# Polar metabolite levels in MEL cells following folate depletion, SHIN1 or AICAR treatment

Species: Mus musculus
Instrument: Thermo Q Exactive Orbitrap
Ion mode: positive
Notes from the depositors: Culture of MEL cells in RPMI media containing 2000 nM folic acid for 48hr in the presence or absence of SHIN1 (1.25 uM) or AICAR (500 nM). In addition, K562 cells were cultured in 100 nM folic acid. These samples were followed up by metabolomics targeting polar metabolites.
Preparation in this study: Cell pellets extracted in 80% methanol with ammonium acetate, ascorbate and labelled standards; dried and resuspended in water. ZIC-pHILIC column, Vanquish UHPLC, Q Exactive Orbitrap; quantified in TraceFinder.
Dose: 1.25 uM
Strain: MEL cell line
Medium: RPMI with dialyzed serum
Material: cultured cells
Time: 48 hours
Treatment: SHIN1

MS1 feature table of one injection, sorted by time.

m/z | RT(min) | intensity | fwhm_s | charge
366.096 | 9.60 | 2.7e5 | 9 | -
83.061 | 9.60 | 2.7e5 | 14 | -
290.098 | 9.60 | 2.6e5 | 13 | -
395.093 | 9.60 | 2.5e5 | 15 | -
291.082 | 9.60 | 2.4e5 | 18 | -
264.108 | 9.62 | 7.1e5 | 10 | -
229.082 | 9.64 | 1.4e6 | 11 | 1
273.108 | 9.64 | 8.6e5 | 8 | 1
384.115 | 9.64 | 5.6e5 | 10 | -
177.087 | 9.64 | 4.8e5 | 34 | -
150.076 | 9.64 | 3.9e5 | 11 | -
344.182 | 9.64 | 3.8e5 | 8 | -
320.098 | 9.64 | 3.7e5 | 14 | -
297.093 | 9.64 | 2.7e5 | 8 | -
184.027 | 9.64 | 2.6e5 | 9 | -
168.069 | 9.64 | 2.5e5 | 23 | -
179.049 | 9.64 | 2.5e5 | 11 | -
338.120 | 9.66 | 5.5e5 | 9 | 1
110.057 | 9.67 | 1.5e6 | 14 | -
228.090 | 9.67 | 9.2e5 | 18 | -
234.077 | 9.67 | 4.9e5 | 14 | -
333.177 | 9.67 | 3.2e5 | 9 | 1
250.093 | 9.71 | 1.6e6 | 13 | 1
252.108 | 9.71 | 1.3e6 | 11 | 1
158.165 | 9.71 | 6.3e5 | 66 | -
346.047 | 9.71 | 5.8e5 | 8 | 1
129.139 | 9.71 | 5.3e5 | 34 | -
79.043 | 9.71 | 4.5e5 | 9 | -
760.585 | 9.71 | 3.9e5 | 30 | -
315.154 | 9.71 | 3.5e5 | 15 | -
492.123 | 9.71 | 3.2e5 | 7 | 1
391.194 | 9.71 | 2.8e5 | 10 | -
320.061 | 9.71 | 2.6e5 | 9 | 1
352.055 | 9.71 | 2.3e5 | 9 | -
210.080 | 9.71 | 2.3e5 | 11 | -
238.045 | 9.75 | 1.6e6 | 11 | -
148.051 | 9.75 | 1.0e6 | 11 | -
192.025 | 9.75 | 9.8e5 | 9 | -
198.053 | 9.75 | 7.6e5 | 11 | -
295.114 | 9.75 | 2.8e5 | 9 | -
260.027 | 9.75 | 2.7e5 | 10 | -
568.185 | 9.75 | 2.5e5 | 9 | -
317.083 | 9.79 | 1.9e6 | 10 | 1
148.053 | 9.79 | 1.9e6 | 18 | -
148.012 | 9.79 | 1.7e6 | 14 | -
425.045 | 9.79 | 1.3e6 | 14 | 1
130.055 | 9.79 | 1.2e6 | 14 | -
148.048 | 9.79 | 8.1e5 | 9 | -
211.057 | 9.79 | 7.3e5 | 11 | -
130.044 | 9.79 | 6.3e5 | 9 | -
130.010 | 9.79 | 3.9e5 | 11 | -
278.087 | 9.79 | 3.2e5 | 25 | -
339.065 | 9.79 | 3.0e5 | 11 | -
513.140 | 9.79 | 2.8e5 | 7 | 1
322.018 | 9.79 | 2.7e5 | 7 | -
491.158 | 9.79 | 2.4e5 | 7 | -
421.111 | 9.79 | 2.4e5 | 9 | -
171.077 | 9.83 | 1.6e6 | 14 | -
131.034 | 9.83 | 1.5e6 | 14 | -
136.064 | 9.83 | 1.1e6 | 11 | -
85.029 | 9.83 | 6.9e5 | 14 | -
131.047 | 9.83 | 6.4e5 | 11 | -
393.291 | 9.83 | 2.3e5 | 7 | -
353.109 | 9.85 | 1.2e6 | 11 | 1
222.030 | 9.86 | 1.4e6 | 18 | -
263.054 | 9.86 | 1.2e6 | 22 | -
86.096 | 9.86 | 8.1e5 | 14 | -
98.984 | 9.86 | 7.5e5 | 14 | -
333.060 | 9.86 | 5.5e5 | 8 | 1
252.083 | 9.86 | 3.6e5 | 7 | -
290.567 | 9.86 | 3.0e5 | 7 | -
371.108 | 9.86 | 2.2e5 | 7 | -
389.122 | 9.88 | 1.3e6 | 10 | 1
297.588 | 9.88 | 3.5e5 | 9 | -
366.025 | 9.88 | 2.3e5 | 15 | 1
184.007 | 9.90 | 1.9e6 | 16 | -
184.092 | 9.90 | 8.5e5 | 16 | -
184.097 | 9.90 | 6.2e5 | 9 | -
427.120 | 9.90 | 4.7e5 | 18 | -
284.033 | 9.90 | 3.7e5 | 21 | -
353.097 | 9.90 | 3.7e5 | 11 | -
184.058 | 9.94 | 8.2e5 | 14 | -
395.161 | 9.96 | 1.3e6 | 13 | 1
304.060 | 9.96 | 3.5e5 | 8 | -
340.028 | 9.98 | 1.6e6 | 17 | -
264.048 | 9.98 | 1.1e6 | 22 | 1
184.088 | 9.98 | 1.1e6 | 16 | -
263.050 | 9.98 | 9.7e5 | 13 | -
345.106 | 9.98 | 8.5e5 | 9 | 1
336.140 | 9.98 | 7.2e5 | 11 | 1
229.082 | 9.98 | 5.0e5 | 11 | -
435.101 | 9.98 | 4.2e5 | 11 | 1
264.055 | 9.98 | 4.0e5 | 24 | -
152.072 | 9.98 | 3.6e5 | 11 | -
144.982 | 9.98 | 3.1e5 | 69 | -
560.079 | 9.98 | 3.0e5 | 9 | -
244.082 | 9.98 | 2.7e5 | 14 | -
263.087 | 10.02 | 1.1e6 | 10 | -
74.024 | 10.02 | 1.0e6 | 11 | -
398.083 | 10.02 | 6.9e5 | 7 | 1
